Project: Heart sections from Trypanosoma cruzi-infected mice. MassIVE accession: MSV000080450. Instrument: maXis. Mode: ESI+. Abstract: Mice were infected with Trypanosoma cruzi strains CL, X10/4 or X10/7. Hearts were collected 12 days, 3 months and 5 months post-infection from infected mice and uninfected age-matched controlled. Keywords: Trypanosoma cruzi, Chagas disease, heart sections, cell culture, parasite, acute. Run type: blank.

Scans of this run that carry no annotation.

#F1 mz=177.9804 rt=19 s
**above 25% of base peak** 91.0569,119.0494
**below 25%** 74.9771,75.0165,84.9593,85.9389,92.0582,100.0118,102.9700,107.9498,120.0521,128.9662,130.9465,133.0059,133.9732,134.9595,138.0145,148.9872,150.0323,158.9684,172.9545

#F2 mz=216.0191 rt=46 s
**above 25% of base peak** 84.9621,102.9733
**below 25%** 88.9527,90.9056,90.9497,96.0543,128.9526,128.9848,134.9972,138.9894,168.9821,183.0148,193.0031,201.0269

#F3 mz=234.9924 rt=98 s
**above 25% of base peak** 90.9489,126.9753,133.9671,134.9742,152.9873
**below 25%** 74.9399,87.9632,92.9846,98.9890,108.9433,125.9636,135.9827,144.9613,151.9762,161.9022,164.9673,164.9851,188.9520,201.9951,202.9521,203.9460,222.9899

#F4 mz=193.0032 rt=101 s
**above 25% of base peak** 84.9617,102.9739,107.0477,135.0436
**below 25%** 89.9585,90.9495,93.9586,96.9464,100.9459,100.9697,101.9407,116.9621,120.9827,123.9668,128.9882,131.9736,135.0124,137.0152,140.9812,146.9805,161.0118,164.9818

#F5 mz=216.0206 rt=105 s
**above 25% of base peak** 84.9617
**below 25%** 74.9756,79.0221,100.9925,102.9686,110.9750,118.9995,133.9258,137.0124,161.0118,165.0100,166.9547,167.0308,170.9303,174.9938,183.0143,188.9258

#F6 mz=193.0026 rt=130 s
**above 25% of base peak** 107.0512,135.0456
**below 25%** 78.9494,79.0203,84.9613,90.9727,93.9575,95.0874,105.0132,105.0724,108.9567,132.0582,133.9943,134.9986,136.0406,144.9816,146.9933,153.0164,165.0067

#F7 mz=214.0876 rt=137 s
**above 25% of base peak** 186.0538,214.0894
**below 25%** 79.0583,84.9511,95.0514,102.9710,103.0577,112.9917,129.9590,132.0418,154.0691,156.0494,156.0791,158.0567,170.0584,176.9780,184.0806,187.0572,189.8985,200.0748,202.0490,212.0703

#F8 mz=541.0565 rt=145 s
**above 25% of base peak** 92.0509,108.0461,110.0612,156.0131,271.0336
**below 25%** 80.0516,93.0547,109.0497,116.0292,120.0573,157.0156,272.0372

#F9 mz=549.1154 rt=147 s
**above 25% of base peak** 92.0510,108.0458,124.0880,156.0131,204.0444,279.0925
**below 25%** 95.0618,109.0495,110.0603,122.0734,123.0805,186.0346,213.1146,280.0960

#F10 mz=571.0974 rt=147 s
**above 25% of base peak** 301.0722
**below 25%** 91.0573,92.0535,156.0098,213.1162,222.9137,226.0264,227.0284,293.0149,294.0064,294.2041,302.0813,363.0127,421.0252

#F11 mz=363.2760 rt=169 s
**above 25% of base peak** 155.0201,171.0143
**below 25%** 121.0176,137.0080,138.9893,139.0282,153.0039,157.9789,170.9800,172.0140,173.0189,181.0899,202.9671,203.9319,209.0822,267.1475

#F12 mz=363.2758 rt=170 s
**above 25% of base peak** 137.0111,153.0048,155.0233,156.9998,171.0152,172.0150
**below 25%** 76.9287,83.0487,118.9995,121.0149,138.9835,155.9791,156.0247,158.9973,167.9578,168.9827,172.9872,190.9042,205.9044,251.1516,253.1500,267.1458

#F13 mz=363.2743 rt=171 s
**above 25% of base peak** 137.0101,153.0036,155.0213,171.0140
**below 25%** 111.0486,121.0147,126.9598,139.0263,154.9991,157.0017,172.0194,172.9983,175.0023,209.9172,227.1657,248.1056,251.1443,303.9990,305.1269,363.2782

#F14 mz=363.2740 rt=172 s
**above 25% of base peak** 137.0078,153.0032,171.0167
**below 25%** 75.0297,93.0387,121.0165,138.8661,138.9890,139.0282,150.9570,154.0012,155.0191,156.0182,156.9994,166.9415,172.0127,173.0121,173.0299,174.0135,267.1408,268.8947,355.6523

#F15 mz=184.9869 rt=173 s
**above 25% of base peak** 116.9734
**below 25%** 93.9587,102.9558,108.9613,109.9697,110.9166,110.9774,112.9680,113.0243,117.9779,118.0539,137.9672,163.9455,166.0554,183.0166

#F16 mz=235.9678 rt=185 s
**above 25% of base peak** 116.9755,149.1264,184.1154,212.1096
**below 25%** 118.9453,123.9177,141.9587,149.9848,157.0042,189.9560,192.9882,201.1123,202.9693,209.9045,210.0865

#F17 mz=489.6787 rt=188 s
**above 25% of base peak** 212.1080,268.0973,316.0865,334.0969,342.1195
**below 25%** 184.1133,213.1116,269.1005,286.1091,298.0755,314.0888,317.0896,328.1023,333.1146,335.1011,388.1056,489.6781

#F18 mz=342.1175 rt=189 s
**above 25% of base peak** 184.1137,212.1079,268.0980
**below 25%** 111.9183,183.0861,185.1181,210.0917,213.1113,236.9361,240.1023,269.1016,285.1010,286.1075,288.0547,306.0996,314.0880,316.0832,320.0418,328.0990,331.0684,332.0669,334.0573

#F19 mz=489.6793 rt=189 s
**above 25% of base peak** 212.1093,268.0978,316.0854,334.0957
**below 25%** 184.1122,214.1282,269.1021,270.0917,286.1060,298.0746,314.0882,317.0912,328.0961,328.1136,333.1151,335.1017,340.1105,342.1164,352.1057,378.0913,388.1072,389.1152

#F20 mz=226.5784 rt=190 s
**above 25% of base peak** 90.9498,114.9738,116.9724,118.9718,168.0818,184.1162,212.1107,216.0488
**below 25%** 92.9507,94.9645,105.9610,112.9648,114.0687,125.9632,131.9742,139.9861,181.9524,184.0750,199.0609,212.9210,213.1129,214.0517

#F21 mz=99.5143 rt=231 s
**above 25% of base peak** 78.9991,84.0051,88.0059,90.9458,92.9481,97.0116
**below 25%** 87.0034

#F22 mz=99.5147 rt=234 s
**above 25% of base peak** 88.0099,94.0089,97.0100
**below 25%** 74.9407,92.9515,96.0096

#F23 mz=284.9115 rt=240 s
**above 25% of base peak** 92.9514,94.9452,110.9579,115.9649,116.9745,210.8824,228.8981
**below 25%** 74.9404,90.9527,117.9830,130.9672,133.9776,192.8718,204.8946,215.8889,220.8742,233.9059,244.9092,246.9085,248.9006,261.8998,271.8657

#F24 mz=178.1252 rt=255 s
**above 25% of base peak** 91.0554,119.0497,178.1283
**below 25%** 94.9002,111.9515,112.9169,116.9752,132.9572,135.9277,136.1008,137.0838,138.0730,155.9372

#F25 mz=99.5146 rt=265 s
**above 25% of base peak** 92.9485,97.0126
**below 25%** 79.0010,89.9539,93.9619,94.9432,98.0113

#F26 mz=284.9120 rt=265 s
**above 25% of base peak** 92.9504,115.9641,228.8956
**below 25%** 74.9411,89.0628,94.9410,100.0753,110.9597,116.9722,118.9738,148.9646,203.8952,210.8823,217.9066,230.9079,232.9008,246.9065,247.9076,249.9213,251.9087,258.8860,283.1492

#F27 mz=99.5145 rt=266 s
**above 25% of base peak** 74.9412,88.0057,97.0134,98.0120

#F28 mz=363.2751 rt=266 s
**above 25% of base peak** 137.0071,171.0156
**below 25%** 75.0278,84.0561,93.0369,94.9461,116.9546,121.0156,130.9228,134.0795,138.0069,155.0215,172.0132,172.9811,173.0147,216.8645,223.0610,258.8785,261.0548,307.8136,335.3715,363.2782

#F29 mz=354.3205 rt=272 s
**above 25% of base peak** 79.0228
**below 25%** 75.0271,76.0271,77.0112,89.9514,91.0571,95.0142,102.9430,115.0602,115.9861,129.1053,136.9886,145.0092,184.0955,188.0001,214.9939,217.8806,241.1743,241.9525,295.0661,307.8139,330.8128

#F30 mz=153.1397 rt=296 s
**above 25% of base peak** 153.1410
**below 25%** 79.0543,84.0555,96.0838,111.0948,124.0397,135.0944
